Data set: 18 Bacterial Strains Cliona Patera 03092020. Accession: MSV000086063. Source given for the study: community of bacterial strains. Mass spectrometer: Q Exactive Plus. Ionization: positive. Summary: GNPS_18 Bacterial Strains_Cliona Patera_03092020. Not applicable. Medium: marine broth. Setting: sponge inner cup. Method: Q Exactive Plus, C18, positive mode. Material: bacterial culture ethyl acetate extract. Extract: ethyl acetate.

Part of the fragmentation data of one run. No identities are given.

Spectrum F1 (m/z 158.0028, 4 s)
[78.997,7] [97.008,47] [106.992,28] [125.002,100] [148.019,3] [158.004,2]

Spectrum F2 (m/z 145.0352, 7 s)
[56.965,2] [62.929,5] [71.049,4] [78.997,3] [93.037,6] [97.008,10] [99.044,10] [118.065,2] [121.966,22] [122.019,100] [127.039,4] [140.030,3] [145.036,5]

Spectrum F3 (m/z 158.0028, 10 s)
[78.997,7] [97.008,50] [106.992,29] [125.002,100] [148.019,3]

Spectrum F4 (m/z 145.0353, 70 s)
[56.050,3] [57.034,2] [61.040,5] [62.929,6] [69.034,3] [71.049,5] [78.997,2] [81.033,2] [85.028,4] [85.047,3] [85.064,5] [93.037,9] [97.008,13] [99.044,12] [102.010,2] [118.065,5] [121.966,24] [122.019,100] [127.039,5] [127.989,4] [145.036,3]

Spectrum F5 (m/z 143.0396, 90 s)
[55.018,4] [55.055,20] [57.034,5] [69.034,9] [72.937,4] [73.065,9] [79.054,4] [83.049,20] [84.960,13] [97.008,30] [97.028,18] [97.065,13] [98.060,6] [111.044,14] [115.075,5] [120.024,100] [125.023,35] [125.059,5] [129.054,5] [138.034,7]

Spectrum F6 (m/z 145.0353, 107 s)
[62.929,5] [69.033,3] [71.049,4] [78.997,4] [80.993,3] [81.034,2] [85.065,3] [86.060,2] [93.037,8] [95.085,2] [97.007,14] [99.044,11] [102.055,2] [118.065,3] [121.966,25] [122.019,100] [127.039,3] [145.035,5]

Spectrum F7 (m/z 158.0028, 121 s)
[78.997,7] [84.044,3] [97.008,46] [98.060,3] [106.992,28] [125.002,100] [148.019,4]

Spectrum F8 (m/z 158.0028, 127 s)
[78.997,6] [84.044,3] [97.008,52] [98.060,3] [106.992,30] [125.002,100] [148.019,3] [158.003,2]

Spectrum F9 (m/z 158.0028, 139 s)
[78.997,6] [84.044,2] [97.008,43] [98.060,2] [106.992,29] [125.002,100] [148.019,3] [158.003,2]

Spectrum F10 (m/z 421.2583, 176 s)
[59.049,21] [81.070,16] [87.044,12] [89.060,46] [93.070,17] [95.085,20] [101.060,12] [105.070,16] [107.085,14] [109.101,10] [119.085,14] [133.086,17] [143.086,13] [145.101,18] [157.101,12] [159.116,10] [171.116,13] [183.116,11] [185.132,10] [195.116,12] [197.132,14] [209.132,12] [223.148,10] [225.127,10] [227.143,11] [239.143,10] [241.121,14] [303.211,12] [321.221,25] [331.205,19] [339.231,26] [349.216,73] [367.227,100] [385.237,97] [403.248,86] [421.262,68]

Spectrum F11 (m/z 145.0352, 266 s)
[62.929,26] [93.037,3] [97.008,10] [99.044,5] [103.956,6] [118.065,2] [121.966,100] [122.019,93] [140.030,5] [145.036,15]

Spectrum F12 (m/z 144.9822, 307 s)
[62.929,23] [71.049,2] [78.997,3] [80.940,2] [93.037,2] [97.008,10] [99.044,5] [103.956,7] [121.966,100] [122.019,86] [140.030,6] [144.983,17]

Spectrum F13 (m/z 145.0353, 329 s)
[62.929,23] [69.000,3] [78.997,2] [97.008,7] [99.044,4] [103.956,5] [121.966,100] [122.019,74] [140.030,4] [145.035,13]

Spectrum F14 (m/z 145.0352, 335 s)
[62.929,23] [68.093,4] [68.097,2] [97.008,8] [99.044,4] [103.956,7] [121.966,100] [122.019,65] [140.030,4] [145.036,14]

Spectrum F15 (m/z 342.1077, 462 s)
[57.070,3] [107.073,3] [151.063,5] [197.955,4] [211.971,3] [214.958,66] [229.982,100] [342.108,47]

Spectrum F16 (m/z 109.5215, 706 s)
[72.937,2] [77.999,7] [86.006,5] [87.004,100] [96.009,24] [98.014,2]

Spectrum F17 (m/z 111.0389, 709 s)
[50.003,6] [56.965,13] [60.045,9] [69.028,10] [69.031,11] [75.062,6] [78.999,8] [87.004,62] [88.004,92] [88.023,14] [96.009,19] [97.010,100] [98.007,9] [99.013,19] [100.011,8] [106.015,12]

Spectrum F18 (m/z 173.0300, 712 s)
[90.903,38] [99.003,18] [108.914,3] [122.019,71] [131.930,29] [132.003,19] [145.035,6] [149.941,77] [150.014,100] [167.951,5] [173.030,13]

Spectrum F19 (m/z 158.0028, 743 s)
[55.935,6] [78.997,8] [97.008,48] [106.992,31] [125.002,100] [128.951,4] [130.008,2] [135.945,2] [146.961,4] [148.019,4]

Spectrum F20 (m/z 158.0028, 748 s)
[55.935,6] [78.997,7] [97.008,43] [106.992,28] [111.968,2] [125.002,100] [128.951,4] [135.945,2] [146.961,4] [148.019,4] [153.956,2]

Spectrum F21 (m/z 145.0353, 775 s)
[57.034,2] [62.929,5] [71.049,4] [78.997,2] [84.959,3] [85.028,3] [93.037,5] [97.008,12] [99.044,13] [118.065,3] [121.966,21] [122.019,100] [127.039,5] [140.030,2] [145.036,3]

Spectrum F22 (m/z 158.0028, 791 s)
[55.935,3] [78.997,7] [97.008,47] [106.992,29] [111.968,2] [125.002,100] [148.019,4]

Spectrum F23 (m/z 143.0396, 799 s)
[62.042,4] [67.898,4] [69.033,13] [69.929,4] [72.937,6] [78.997,9] [84.960,11] [87.092,4] [90.948,4] [97.008,30] [97.028,17] [97.065,6] [98.060,5] [102.013,5] [114.966,5] [120.023,100] [125.023,32] [132.976,7] [138.034,13]

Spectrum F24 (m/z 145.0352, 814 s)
[62.929,6] [71.049,3] [84.960,3] [85.028,3] [93.036,5] [97.008,12] [99.044,12] [118.065,2] [121.966,25] [122.019,100] [127.039,3] [140.030,2] [145.036,3]

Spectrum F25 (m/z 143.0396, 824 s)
[55.018,4] [68.068,4] [69.033,10] [72.937,7] [73.938,5] [84.960,10] [97.008,28] [97.028,13] [98.060,5] [120.023,100] [125.023,26] [131.974,5] [138.034,6]
